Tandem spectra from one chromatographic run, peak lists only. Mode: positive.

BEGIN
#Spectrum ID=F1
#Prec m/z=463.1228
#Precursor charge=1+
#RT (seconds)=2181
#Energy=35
| m/z (Th) | Rel. Int. |
| ----- | ----- |
| 301.0832 | 100 |
END

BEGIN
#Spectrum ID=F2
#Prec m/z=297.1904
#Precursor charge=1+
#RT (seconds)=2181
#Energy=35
| m/z (Th) | Rel. Int. |
| ----- | ----- |
| 88.9855 | 15 |
| 103.0182 | 100 |
| 132.9866 | 60 |
| 146.9861 | 58 |
| 165.0670 | 1 |
| 177.0005 | 32 |
| 191.0162 | 10 |
| 209.0726 | 16 |
| 221.0710 | 10 |
| 234.9343 | 3 |
| 253.1535 | 15 |
| 265.1739 | 2 |
| 278.9715 | 5 |
END

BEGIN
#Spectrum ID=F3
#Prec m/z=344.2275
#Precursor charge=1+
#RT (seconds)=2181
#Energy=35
| m/z (Th) | Rel. Int. |
| ----- | ----- |
| 327.1486 | 100 |
END

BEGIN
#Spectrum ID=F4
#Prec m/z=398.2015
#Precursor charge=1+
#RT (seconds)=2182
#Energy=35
| m/z (Th) | Rel. Int. |
| ----- | ----- |
| 130.9263 | 19 |
| 163.1359 | 83 |
| 179.1645 | 8 |
| 188.9742 | 5 |
| 205.2637 | 7 |
| 219.1337 | 15 |
| 229.2437 | 5 |
| 233.0196 | 6 |
| 237.0438 | 100 |
| 295.1530 | 7 |
| 296.1164 | 8 |
| 350.1283 | 5 |
| 355.0126 | 5 |
| 358.2253 | 5 |
| 363.2858 | 5 |
| 364.2400 | 7 |
| 381.1828 | 21 |
| 390.2459 | 7 |
END

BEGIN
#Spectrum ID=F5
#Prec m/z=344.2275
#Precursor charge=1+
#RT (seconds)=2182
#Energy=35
| m/z (Th) | Rel. Int. |
| ----- | ----- |
| 327.1971 | 100 |
END

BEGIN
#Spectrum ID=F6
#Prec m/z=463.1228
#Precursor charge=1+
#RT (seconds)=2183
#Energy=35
| m/z (Th) | Rel. Int. |
| ----- | ----- |
| 301.0249 | 100 |
END

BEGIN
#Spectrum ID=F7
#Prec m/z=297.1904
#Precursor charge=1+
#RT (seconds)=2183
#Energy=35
| m/z (Th) | Rel. Int. |
| ----- | ----- |
| 88.9212 | 15 |
| 102.9428 | 100 |
| 133.0713 | 61 |
| 147.0496 | 53 |
| 165.0119 | 2 |
| 177.0632 | 32 |
| 190.8411 | 12 |
| 209.0807 | 13 |
| 221.0422 | 10 |
| 235.0890 | 2 |
| 251.1637 | 1 |
| 253.0439 | 16 |
| 265.0857 | 2 |
| 279.1364 | 6 |
END

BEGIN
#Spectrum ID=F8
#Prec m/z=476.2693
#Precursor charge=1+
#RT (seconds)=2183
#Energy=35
| m/z (Th) | Rel. Int. |
| ----- | ----- |
| 147.0934 | 1 |
| 177.0757 | 2 |
| 179.1812 | 1 |
| 191.0987 | 1 |
| 297.0949 | 55 |
| 298.1394 | 50 |
| 299.1982 | 100 |
END

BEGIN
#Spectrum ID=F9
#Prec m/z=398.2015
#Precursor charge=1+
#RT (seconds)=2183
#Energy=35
| m/z (Th) | Rel. Int. |
| ----- | ----- |
| 130.9346 | 42 |
| 160.9762 | 31 |
| 162.9030 | 89 |
| 201.1944 | 12 |
| 219.2006 | 6 |
| 219.8961 | 10 |
| 237.1104 | 100 |
| 270.0611 | 5 |
| 295.7384 | 7 |
| 305.2825 | 5 |
| 310.9291 | 9 |
| 336.1675 | 6 |
| 338.8264 | 6 |
| 355.3012 | 5 |
| 364.3121 | 12 |
| 371.0579 | 7 |
| 381.2295 | 81 |
| 392.0645 | 11 |
END

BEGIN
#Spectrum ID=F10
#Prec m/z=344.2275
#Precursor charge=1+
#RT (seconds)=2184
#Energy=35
| m/z (Th) | Rel. Int. |
| ----- | ----- |
| 327.1922 | 100 |
END

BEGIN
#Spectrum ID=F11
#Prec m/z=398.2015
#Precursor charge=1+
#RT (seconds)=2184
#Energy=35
| m/z (Th) | Rel. Int. |
| ----- | ----- |
| 130.0967 | 26 |
| 131.0397 | 25 |
| 153.9206 | 5 |
| 163.1208 | 58 |
| 188.0452 | 7 |
| 219.0424 | 9 |
| 231.0485 | 6 |
| 231.9220 | 8 |
| 237.1053 | 100 |
| 267.2001 | 8 |
| 322.3613 | 5 |
| 325.0529 | 8 |
| 332.8587 | 11 |
| 351.2281 | 10 |
| 353.2251 | 6 |
| 370.6636 | 7 |
| 381.2835 | 38 |
| 390.3922 | 9 |
END

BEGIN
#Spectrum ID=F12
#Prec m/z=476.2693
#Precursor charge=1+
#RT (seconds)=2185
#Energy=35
| m/z (Th) | Rel. Int. |
| ----- | ----- |
| 147.0703 | 3 |
| 148.0657 | 1 |
| 178.0302 | 1 |
| 297.1283 | 52 |
| 298.1365 | 46 |
| 299.1563 | 100 |
END

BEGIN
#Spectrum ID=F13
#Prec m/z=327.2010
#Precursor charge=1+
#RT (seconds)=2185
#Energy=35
| m/z (Th) | Rel. Int. |
| ----- | ----- |
| 131.0159 | 2 |
| 132.9740 | 100 |
| 177.0168 | 40 |
| 195.0537 | 3 |
| 221.0095 | 20 |
| 239.1343 | 21 |
| 265.1770 | 3 |
| 283.2808 | 14 |
| 309.1085 | 13 |
END

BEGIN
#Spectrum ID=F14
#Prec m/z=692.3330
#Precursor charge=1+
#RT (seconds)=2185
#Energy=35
| m/z (Th) | Rel. Int. |
| ----- | ----- |
| 308.2484 | 18 |
| 345.2708 | 12 |
| 376.0600 | 11 |
| 458.5330 | 23 |
| 484.7838 | 11 |
| 499.3499 | 8 |
| 512.1459 | 24 |
| 529.4147 | 15 |
| 530.4505 | 60 |
| 531.5248 | 9 |
| 545.4705 | 10 |
| 606.8528 | 17 |
| 634.6265 | 10 |
| 638.3884 | 11 |
| 656.2405 | 45 |
| 673.5745 | 12 |
| 674.1895 | 100 |
| 676.3539 | 13 |
END

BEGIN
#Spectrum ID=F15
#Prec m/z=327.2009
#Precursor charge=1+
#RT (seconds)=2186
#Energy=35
| m/z (Th) | Rel. Int. |
| ----- | ----- |
| 130.9999 | 1 |
| 132.9452 | 100 |
| 177.0320 | 41 |
| 195.0797 | 2 |
| 221.0488 | 23 |
| 239.1790 | 17 |
| 265.0538 | 5 |
| 270.2115 | 1 |
| 283.1591 | 16 |
| 309.1638 | 9 |
END

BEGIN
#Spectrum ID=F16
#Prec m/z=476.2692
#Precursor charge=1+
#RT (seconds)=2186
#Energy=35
| m/z (Th) | Rel. Int. |
| ----- | ----- |
| 147.0780 | 1 |
| 177.1964 | 1 |
| 179.0886 | 1 |
| 297.0772 | 56 |
| 298.1936 | 49 |
| 299.1671 | 100 |
| 425.2257 | 1 |
END

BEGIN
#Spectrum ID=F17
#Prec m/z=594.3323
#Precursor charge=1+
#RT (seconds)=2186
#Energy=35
| m/z (Th) | Rel. Int. |
| ----- | ----- |
| 177.0628 | 1 |
| 271.1089 | 1 |
| 309.0147 | 1 |
| 310.0845 | 1 |
| 328.3442 | 1 |
| 372.2423 | 1 |
| 398.0927 | 1 |
| 415.2029 | 39 |
| 416.2317 | 100 |
| 457.0624 | 3 |
| 475.1100 | 1 |
| 529.1512 | 1 |
| 559.1032 | 2 |
| 577.1519 | 9 |
| 578.0642 | 1 |
END

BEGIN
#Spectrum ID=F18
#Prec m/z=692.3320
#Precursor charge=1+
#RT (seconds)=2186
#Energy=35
| m/z (Th) | Rel. Int. |
| ----- | ----- |
| 309.3034 | 7 |
| 368.3200 | 6 |
| 438.0579 | 19 |
| 438.6651 | 4 |
| 463.3003 | 12 |
| 475.6761 | 7 |
| 516.2501 | 7 |
| 530.3187 | 29 |
| 532.5653 | 5 |
| 534.9844 | 7 |
| 553.1758 | 20 |
| 559.8891 | 10 |
| 632.5679 | 5 |
| 648.5209 | 6 |
| 654.6111 | 11 |
| 656.1107 | 6 |
| 659.8155 | 5 |
| 674.2219 | 100 |
END

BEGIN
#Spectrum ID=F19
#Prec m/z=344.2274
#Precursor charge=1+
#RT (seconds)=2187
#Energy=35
| m/z (Th) | Rel. Int. |
| ----- | ----- |
| 148.0118 | 3 |
| 165.1071 | 2 |
| 183.0488 | 2 |
| 242.7231 | 1 |
| 327.1038 | 8 |
| 328.1611 | 100 |
END

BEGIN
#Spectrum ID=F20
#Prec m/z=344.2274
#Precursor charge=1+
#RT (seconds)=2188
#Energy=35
| m/z (Th) | Rel. Int. |
| ----- | ----- |
| 147.0800 | 2 |
| 148.0460 | 4 |
| 164.9804 | 3 |
| 166.0351 | 4 |
| 181.1276 | 2 |
| 183.1119 | 1 |
| 284.9099 | 1 |
| 309.0315 | 1 |
| 321.8457 | 1 |
| 328.2911 | 100 |
END

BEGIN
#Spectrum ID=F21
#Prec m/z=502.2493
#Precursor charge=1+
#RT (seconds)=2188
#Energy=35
| m/z (Th) | Rel. Int. |
| ----- | ----- |
| 162.0188 | 12 |
| 297.1654 | 11 |
| 302.0272 | 34 |
| 308.3208 | 14 |
| 314.0270 | 11 |
| 338.0841 | 30 |
| 340.2261 | 47 |
| 363.3444 | 16 |
| 370.2260 | 16 |
| 371.2571 | 15 |
| 373.1926 | 20 |
| 427.2033 | 41 |
| 449.2599 | 21 |
| 470.0943 | 14 |
| 472.1275 | 22 |
| 484.2008 | 100 |
| 485.1728 | 24 |
| 488.3286 | 11 |
END

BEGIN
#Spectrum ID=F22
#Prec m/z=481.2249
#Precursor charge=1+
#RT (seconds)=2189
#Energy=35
| m/z (Th) | Rel. Int. |
| ----- | ----- |
| 319.1629 | 100 |
| 320.2365 | 8 |
| 361.2308 | 2 |
| 463.1314 | 3 |
END

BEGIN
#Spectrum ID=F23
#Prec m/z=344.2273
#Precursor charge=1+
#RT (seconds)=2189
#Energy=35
| m/z (Th) | Rel. Int. |
| ----- | ----- |
| 146.9281 | 3 |
| 148.0176 | 4 |
| 165.0114 | 6 |
| 166.0275 | 7 |
| 183.0242 | 1 |
| 310.1560 | 1 |
| 327.1162 | 7 |
| 328.2261 | 100 |
END

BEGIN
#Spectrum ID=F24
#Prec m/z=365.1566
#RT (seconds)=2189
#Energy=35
| m/z (Th) | Rel. Int. |
| ----- | ----- |
| 124.9302 | 24 |
| 145.0896 | 32 |
| 231.2481 | 85 |
| 233.1641 | 20 |
| 259.2413 | 29 |
| 262.8960 | 23 |
| 269.3341 | 20 |
| 274.9699 | 24 |
| 277.0976 | 58 |
| 304.7842 | 44 |
| 318.3439 | 24 |
| 321.2468 | 87 |
| 322.0678 | 26 |
| 324.1409 | 22 |
| 325.1169 | 22 |
| 346.0004 | 100 |
| 347.2128 | 48 |
| 356.3377 | 25 |
END

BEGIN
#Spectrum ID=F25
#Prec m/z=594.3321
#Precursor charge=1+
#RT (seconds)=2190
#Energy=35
| m/z (Th) | Rel. Int. |
| ----- | ----- |
| 221.2581 | 2 |
| 271.0936 | 2 |
| 301.1065 | 1 |
| 309.1910 | 1 |
| 328.3529 | 1 |
| 372.3117 | 2 |
| 415.2413 | 40 |
| 416.1990 | 100 |
| 457.1318 | 4 |
| 475.2371 | 2 |
| 529.0998 | 1 |
| 541.1483 | 1 |
| 559.2440 | 4 |
| 577.0908 | 12 |
END

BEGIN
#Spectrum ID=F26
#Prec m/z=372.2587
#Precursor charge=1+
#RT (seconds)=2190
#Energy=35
| m/z (Th) | Rel. Int. |
| ----- | ----- |
| 132.9959 | 1 |
| 308.9372 | 1 |
| 327.2425 | 100 |
END

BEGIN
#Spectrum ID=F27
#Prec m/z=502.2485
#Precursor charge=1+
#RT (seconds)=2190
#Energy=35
| m/z (Th) | Rel. Int. |
| ----- | ----- |
| 143.8822 | 16 |
| 175.1146 | 16 |
| 297.1665 | 22 |
| 302.0977 | 20 |
| 305.0076 | 19 |
| 313.9769 | 20 |
| 367.0758 | 13 |
| 371.3962 | 14 |
| 373.1120 | 23 |
| 399.3175 | 35 |
| 414.3582 | 22 |
| 427.2132 | 100 |
| 440.3942 | 21 |
| 458.2969 | 13 |
| 470.4597 | 14 |
| 471.3295 | 33 |
| 472.2784 | 14 |
| 484.2617 | 98 |
END

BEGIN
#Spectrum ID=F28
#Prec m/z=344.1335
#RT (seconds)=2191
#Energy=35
| m/z (Th) | Rel. Int. |
| ----- | ----- |
| 146.9621 | 4 |
| 165.0520 | 6 |
| 309.0838 | 1 |
| 327.2022 | 100 |
END

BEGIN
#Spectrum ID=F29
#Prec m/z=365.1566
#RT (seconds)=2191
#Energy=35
| m/z (Th) | Rel. Int. |
| ----- | ----- |
| 147.0172 | 44 |
| 200.8440 | 79 |
| 247.2427 | 32 |
| 253.1721 | 22 |
| 271.1956 | 19 |
| 291.2452 | 47 |
| 293.0970 | 20 |
| 301.1798 | 37 |
| 306.0497 | 19 |
| 318.9002 | 79 |
| 321.2322 | 66 |
| 322.3495 | 25 |
| 328.3365 | 29 |
| 329.2540 | 100 |
| 333.3039 | 22 |
| 335.1976 | 56 |
| 345.6804 | 86 |
| 347.3207 | 87 |
END

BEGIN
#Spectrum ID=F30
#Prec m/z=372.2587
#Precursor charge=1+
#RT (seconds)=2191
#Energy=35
| m/z (Th) | Rel. Int. |
| ----- | ----- |
| 220.9302 | 1 |
| 309.0385 | 2 |
| 327.1446 | 100 |
END

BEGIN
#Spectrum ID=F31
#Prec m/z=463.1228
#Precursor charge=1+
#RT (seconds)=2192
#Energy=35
| m/z (Th) | Rel. Int. |
| ----- | ----- |
| 301.2142 | 72 |
| 302.1054 | 100 |
END

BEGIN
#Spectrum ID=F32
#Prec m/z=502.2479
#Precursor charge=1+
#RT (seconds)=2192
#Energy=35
| m/z (Th) | Rel. Int. |
| ----- | ----- |
| 249.2391 | 13 |
| 302.1812 | 14 |
| 314.0069 | 21 |
| 319.7239 | 21 |
| 340.2224 | 19 |
| 355.1620 | 14 |
| 413.6687 | 48 |
| 427.0310 | 49 |
| 429.3233 | 16 |
| 433.2967 | 13 |
| 455.9217 | 17 |
| 458.4026 | 13 |
| 466.9438 | 16 |
| 472.1800 | 26 |
| 474.5264 | 22 |
| 484.2799 | 100 |
| 485.1939 | 21 |
| 493.1574 | 27 |
END

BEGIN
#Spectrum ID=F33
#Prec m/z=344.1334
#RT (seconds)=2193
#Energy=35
| m/z (Th) | Rel. Int. |
| ----- | ----- |
| 147.0586 | 10 |
| 165.0718 | 15 |
| 180.0213 | 2 |
| 181.9859 | 1 |
| 309.1415 | 2 |
| 327.2180 | 100 |
END

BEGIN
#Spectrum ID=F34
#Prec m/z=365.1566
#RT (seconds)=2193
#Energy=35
| m/z (Th) | Rel. Int. |
| ----- | ----- |
| 185.1944 | 43 |
| 200.9312 | 100 |
| 202.9538 | 32 |
| 216.8194 | 26 |
| 233.1149 | 28 |
| 236.0829 | 17 |
| 244.1645 | 19 |
| 245.0095 | 30 |
| 245.8017 | 21 |
| 250.9433 | 42 |
| 267.1051 | 50 |
| 303.0176 | 25 |
| 304.3059 | 73 |
| 307.1279 | 25 |
| 321.1542 | 39 |
| 347.1673 | 69 |
| 352.8316 | 89 |
| 356.2196 | 49 |
END

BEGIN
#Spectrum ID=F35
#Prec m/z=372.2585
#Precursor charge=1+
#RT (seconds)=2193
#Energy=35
| m/z (Th) | Rel. Int. |
| ----- | ----- |
| 133.0040 | 1 |
| 327.2245 | 100 |
END

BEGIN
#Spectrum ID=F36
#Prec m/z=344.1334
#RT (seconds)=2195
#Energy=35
| m/z (Th) | Rel. Int. |
| ----- | ----- |
| 146.9548 | 19 |
| 164.9804 | 29 |
| 180.0686 | 3 |
| 181.9520 | 2 |
| 308.9113 | 4 |
| 327.1701 | 100 |
END

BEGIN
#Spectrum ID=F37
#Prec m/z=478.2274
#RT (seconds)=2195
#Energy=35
| m/z (Th) | Rel. Int. |
| ----- | ----- |
| 147.0047 | 3 |
| 149.0600 | 2 |
| 173.0823 | 3 |
| 244.9231 | 2 |
| 263.0728 | 34 |
| 279.0748 | 1 |
| 280.1492 | 3 |
| 280.9557 | 6 |
| 297.0719 | 62 |
| 298.1508 | 100 |
| 299.1690 | 44 |
| 316.1054 | 23 |
| 328.1565 | 1 |
| 425.1817 | 5 |
| 440.7875 | 1 |
| 442.0895 | 7 |
| 442.7536 | 8 |
| 460.2444 | 5 |
END

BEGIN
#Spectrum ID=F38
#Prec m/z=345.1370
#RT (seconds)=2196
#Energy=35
| m/z (Th) | Rel. Int. |
| ----- | ----- |
| 119.0206 | 1 |
| 146.9915 | 62 |
| 148.0599 | 13 |
| 164.9771 | 100 |
| 166.0488 | 23 |
| 180.0688 | 13 |
| 181.1551 | 3 |
| 181.9569 | 9 |
| 183.0030 | 2 |
| 308.2248 | 2 |
| 308.9546 | 16 |
| 310.0189 | 5 |
| 327.1596 | 95 |
| 328.2190 | 11 |
END

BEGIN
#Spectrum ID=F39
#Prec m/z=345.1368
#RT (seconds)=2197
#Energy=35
| m/z (Th) | Rel. Int. |
| ----- | ----- |
| 118.9439 | 1 |
| 146.9678 | 62 |
| 148.0026 | 54 |
| 162.0732 | 1 |
| 164.9689 | 100 |
| 166.0769 | 81 |
| 179.9696 | 15 |
| 180.9922 | 9 |
| 181.8840 | 8 |
| 183.0552 | 7 |
| 309.0092 | 11 |
| 310.0209 | 24 |
| 327.1928 | 53 |
| 328.1687 | 35 |
END

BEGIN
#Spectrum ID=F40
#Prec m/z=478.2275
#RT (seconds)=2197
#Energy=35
| m/z (Th) | Rel. Int. |
| ----- | ----- |
| 147.0657 | 3 |
| 149.0441 | 2 |
| 173.0830 | 6 |
| 177.0610 | 2 |
| 244.9222 | 4 |
| 263.2134 | 67 |
| 280.1802 | 8 |
| 281.0219 | 18 |
| 294.9476 | 3 |
| 297.0907 | 69 |
| 298.1478 | 100 |
| 299.1433 | 51 |
| 316.1596 | 63 |
| 423.3767 | 2 |
| 424.2712 | 3 |
| 424.9643 | 21 |
| 441.5392 | 3 |
| 460.1876 | 7 |
END

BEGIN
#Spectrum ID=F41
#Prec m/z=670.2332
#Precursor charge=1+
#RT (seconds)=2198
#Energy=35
| m/z (Th) | Rel. Int. |
| ----- | ----- |
| 344.1580 | 10 |
| 358.2367 | 10 |
| 397.2319 | 18 |
| 398.9119 | 10 |
| 424.7710 | 16 |
| 442.1445 | 14 |
| 454.1254 | 12 |
| 489.1977 | 61 |
| 490.2308 | 100 |
| 493.6862 | 11 |
| 509.2340 | 9 |
| 537.5794 | 11 |
| 549.0378 | 11 |
| 555.0500 | 11 |
| 576.5655 | 13 |
| 598.4131 | 10 |
| 651.2415 | 14 |
| 652.1838 | 60 |
END

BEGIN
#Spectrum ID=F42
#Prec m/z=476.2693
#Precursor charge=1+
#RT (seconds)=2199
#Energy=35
| m/z (Th) | Rel. Int. |
| ----- | ----- |
| 146.9832 | 3 |
| 165.0376 | 2 |
| 177.0779 | 2 |
| 279.1353 | 3 |
| 297.1448 | 100 |
| 326.8989 | 2 |
END

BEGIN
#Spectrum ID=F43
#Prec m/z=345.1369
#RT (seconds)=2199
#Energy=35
| m/z (Th) | Rel. Int. |
| ----- | ----- |
| 120.0729 | 1 |
| 146.9853 | 49 |
| 147.9572 | 60 |
| 161.9451 | 1 |
| 164.9250 | 69 |
| 165.9692 | 100 |
| 179.9488 | 11 |
| 180.9984 | 6 |
| 181.8901 | 7 |
| 183.0031 | 12 |
| 309.0909 | 4 |
| 309.8743 | 24 |
| 327.1496 | 14 |
| 328.1585 | 26 |
END

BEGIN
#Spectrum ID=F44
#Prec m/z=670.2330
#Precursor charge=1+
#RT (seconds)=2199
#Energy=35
| m/z (Th) | Rel. Int. |
| ----- | ----- |
| 309.0928 | 6 |
| 310.2161 | 6 |
| 344.1840 | 11 |
| 424.3098 | 5 |
| 442.2197 | 7 |
| 448.0903 | 5 |
| 486.0897 | 4 |
| 489.3085 | 32 |
| 490.2363 | 100 |
| 491.2144 | 21 |
| 493.7339 | 12 |
| 538.3171 | 8 |
| 548.8864 | 6 |
| 554.9451 | 6 |
| 590.0510 | 12 |
| 598.0128 | 5 |
| 633.4551 | 6 |
| 652.1967 | 21 |
END

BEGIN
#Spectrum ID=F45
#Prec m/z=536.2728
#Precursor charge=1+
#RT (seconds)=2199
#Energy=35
| m/z (Th) | Rel. Int. |
| ----- | ----- |
| 189.0034 | 1 |
| 190.9263 | 2 |
| 233.1127 | 2 |
| 321.0987 | 100 |
| 339.1278 | 3 |
| 482.1211 | 13 |
| 482.9497 | 79 |
| 499.5930 | 3 |
| 500.4850 | 4 |
| 501.2040 | 2 |
| 518.3383 | 1 |
END

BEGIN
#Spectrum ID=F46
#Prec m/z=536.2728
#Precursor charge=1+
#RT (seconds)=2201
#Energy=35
| m/z (Th) | Rel. Int. |
| ----- | ----- |
| 189.1275 | 1 |
| 232.9808 | 2 |
| 321.0490 | 100 |
| 338.9398 | 5 |
| 447.1976 | 1 |
| 482.5128 | 26 |
| 483.1270 | 64 |
| 499.4760 | 1 |
| 500.7896 | 8 |
END

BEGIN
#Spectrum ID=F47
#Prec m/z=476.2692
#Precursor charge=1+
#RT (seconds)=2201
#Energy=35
| m/z (Th) | Rel. Int. |
| ----- | ----- |
| 147.0654 | 3 |
| 165.0179 | 2 |
| 177.0252 | 1 |
| 279.0379 | 3 |
| 297.2080 | 100 |
| 309.1030 | 1 |
| 327.3812 | 1 |
END

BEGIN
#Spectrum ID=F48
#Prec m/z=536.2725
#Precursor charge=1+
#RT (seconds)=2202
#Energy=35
| m/z (Th) | Rel. Int. |
| ----- | ----- |
| 189.0551 | 2 |
| 233.0227 | 3 |
| 321.1523 | 100 |
| 339.0727 | 5 |
| 482.3705 | 19 |
| 483.0624 | 75 |
| 500.1205 | 3 |
| 500.8381 | 6 |
END

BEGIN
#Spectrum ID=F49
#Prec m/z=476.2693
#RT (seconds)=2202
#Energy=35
| m/z (Th) | Rel. Int. |
| ----- | ----- |
| 147.0930 | 2 |
| 190.8674 | 1 |
| 279.1033 | 2 |
| 297.1592 | 100 |
| 326.7618 | 2 |
END

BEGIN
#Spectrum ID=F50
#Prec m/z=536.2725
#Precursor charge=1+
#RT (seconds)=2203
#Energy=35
| m/z (Th) | Rel. Int. |
| ----- | ----- |
| 189.0426 | 3 |
| 232.9113 | 2 |
| 233.9974 | 3 |
| 289.3622 | 2 |
| 321.0109 | 39 |
| 322.1162 | 98 |
| 339.0975 | 4 |
| 340.0271 | 5 |
| 375.2311 | 2 |
| 408.2559 | 3 |
| 449.8893 | 2 |
| 477.4585 | 3 |
| 483.4351 | 62 |
| 484.1361 | 100 |
| 493.1514 | 2 |
| 501.0155 | 3 |
| 501.8570 | 14 |
| 519.3676 | 16 |
END

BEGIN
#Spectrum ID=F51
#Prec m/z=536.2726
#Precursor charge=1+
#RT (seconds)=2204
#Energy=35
| m/z (Th) | Rel. Int. |
| ----- | ----- |
| 234.0092 | 2 |
| 277.2227 | 2 |
| 289.2004 | 1 |
| 321.0210 | 31 |
| 322.1163 | 71 |
| 340.1684 | 3 |
| 387.6565 | 3 |
| 447.6703 | 3 |
| 477.0739 | 1 |
| 482.8074 | 9 |
| 483.8990 | 100 |
| 501.4335 | 15 |
| 502.1997 | 3 |
| 519.3244 | 10 |
END

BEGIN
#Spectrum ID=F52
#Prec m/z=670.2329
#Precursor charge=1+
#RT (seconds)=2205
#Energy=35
| m/z (Th) | Rel. Int. |
| ----- | ----- |
| 263.1306 | 18 |
| 368.2257 | 14 |
| 450.3342 | 39 |
| 489.8669 | 26 |
| 491.3733 | 100 |
| 496.2804 | 19 |
| 508.4070 | 22 |
| 509.2016 | 24 |
| 538.4610 | 19 |
| 540.2732 | 15 |
| 553.4253 | 49 |
| 581.3017 | 37 |
| 583.6019 | 19 |
| 585.2272 | 27 |
| 594.6890 | 14 |
| 627.2499 | 83 |
| 652.9935 | 44 |
| 662.4237 | 23 |
END

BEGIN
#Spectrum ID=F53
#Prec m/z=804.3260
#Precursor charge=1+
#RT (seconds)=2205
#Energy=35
| m/z (Th) | Rel. Int. |
| ----- | ----- |
| 247.0464 | 17 |
| 317.0944 | 100 |
| 318.3562 | 46 |
| 342.8464 | 18 |
| 388.1277 | 20 |
| 477.9739 | 19 |
| 480.2352 | 22 |
| 510.3305 | 33 |
| 554.2039 | 30 |
| 562.9680 | 15 |
| 628.7107 | 17 |
| 638.1191 | 27 |
| 641.7735 | 30 |
| 643.3113 | 59 |
| 684.8860 | 18 |
| 732.1817 | 19 |
| 750.3450 | 20 |
| 786.4106 | 59 |
END

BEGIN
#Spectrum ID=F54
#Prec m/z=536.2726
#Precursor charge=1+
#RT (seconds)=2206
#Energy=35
| m/z (Th) | Rel. Int. |
| ----- | ----- |
| 233.0962 | 2 |
| 234.1019 | 2 |
| 321.0703 | 50 |
| 322.0529 | 78 |
| 338.9869 | 2 |
| 339.8793 | 4 |
| 482.2332 | 3 |
| 482.9244 | 33 |
| 483.8791 | 100 |
| 500.3948 | 5 |
| 500.9972 | 5 |
| 501.7725 | 13 |
| 519.2237 | 4 |
END

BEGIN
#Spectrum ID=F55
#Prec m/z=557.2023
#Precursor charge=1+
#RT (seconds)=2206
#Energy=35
| m/z (Th) | Rel. Int. |
| ----- | ----- |
| 393.3023 | 13 |
| 394.2869 | 17 |
| 395.2884 | 9 |
| 465.0541 | 1 |
| 521.0911 | 7 |
| 539.2078 | 100 |
| 540.4085 | 4 |
END

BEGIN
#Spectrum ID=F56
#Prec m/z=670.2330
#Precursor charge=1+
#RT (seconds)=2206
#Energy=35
| m/z (Th) | Rel. Int. |
| ----- | ----- |
| 244.8936 | 19 |
| 350.9673 | 16 |
| 369.2457 | 19 |
| 381.8273 | 22 |
| 391.3951 | 24 |
| 405.1207 | 22 |
| 491.2596 | 40 |
| 495.1102 | 46 |
| 509.0848 | 41 |
| 512.6830 | 24 |
| 539.5826 | 22 |
| 571.3614 | 17 |
| 593.1390 | 21 |
| 608.9359 | 35 |
| 616.8228 | 24 |
| 627.4130 | 100 |
| 641.9927 | 16 |
| 653.0353 | 68 |
END

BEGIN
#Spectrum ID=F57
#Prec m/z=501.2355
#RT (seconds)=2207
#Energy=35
| m/z (Th) | Rel. Int. |
| ----- | ----- |
| 166.8960 | 12 |
| 196.8857 | 12 |
| 252.8006 | 20 |
| 325.1624 | 30 |
| 326.2335 | 16 |
| 335.1249 | 12 |
| 338.0152 | 27 |
| 339.3438 | 15 |
| 351.2786 | 22 |
| 379.3773 | 18 |
| 397.0854 | 14 |
| 425.8635 | 13 |
| 438.3346 | 12 |
| 443.8992 | 20 |
| 457.2585 | 21 |
| 463.2072 | 25 |
| 473.1061 | 15 |
| 483.2153 | 100 |
END

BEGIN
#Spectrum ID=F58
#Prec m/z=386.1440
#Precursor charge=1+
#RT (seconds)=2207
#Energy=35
| m/z (Th) | Rel. Int. |
| ----- | ----- |
| 130.1389 | 6 |
| 174.9814 | 26 |
| 217.0053 | 9 |
| 224.0896 | 5 |
| 256.9746 | 17 |
| 268.1289 | 16 |
| 275.3316 | 8 |
| 284.1557 | 15 |
| 285.9376 | 5 |
| 296.1115 | 28 |
| 297.1700 | 6 |
| 315.1815 | 7 |
| 326.8599 | 21 |
| 340.1386 | 25 |
| 341.2824 | 77 |
| 368.0229 | 100 |
| 368.7094 | 7 |
END

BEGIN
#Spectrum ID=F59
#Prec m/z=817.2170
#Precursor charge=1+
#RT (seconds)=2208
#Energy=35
| m/z (Th) | Rel. Int. |
| ----- | ----- |
| 287.0935 | 100 |
END

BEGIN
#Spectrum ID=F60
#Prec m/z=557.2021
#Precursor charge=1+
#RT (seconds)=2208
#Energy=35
| m/z (Th) | Rel. Int. |
| ----- | ----- |
| 251.8562 | 1 |
| 308.0089 | 2 |
| 327.3805 | 2 |
| 331.2244 | 1 |
| 393.2446 | 7 |
| 394.4802 | 19 |
| 395.2664 | 21 |
| 420.1224 | 1 |
| 442.2316 | 1 |
| 521.2881 | 9 |
| 539.2136 | 100 |
| 540.3328 | 8 |
END

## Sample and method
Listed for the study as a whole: Petroselinum crispum, blank sample
Acquired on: LTQ-FT (Thermo Fisher Scientific)
Run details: organism: Petroselinum crispum; tissue: shoot; treatment: greenhouse grown
Study: LC-MS analysis of parsley
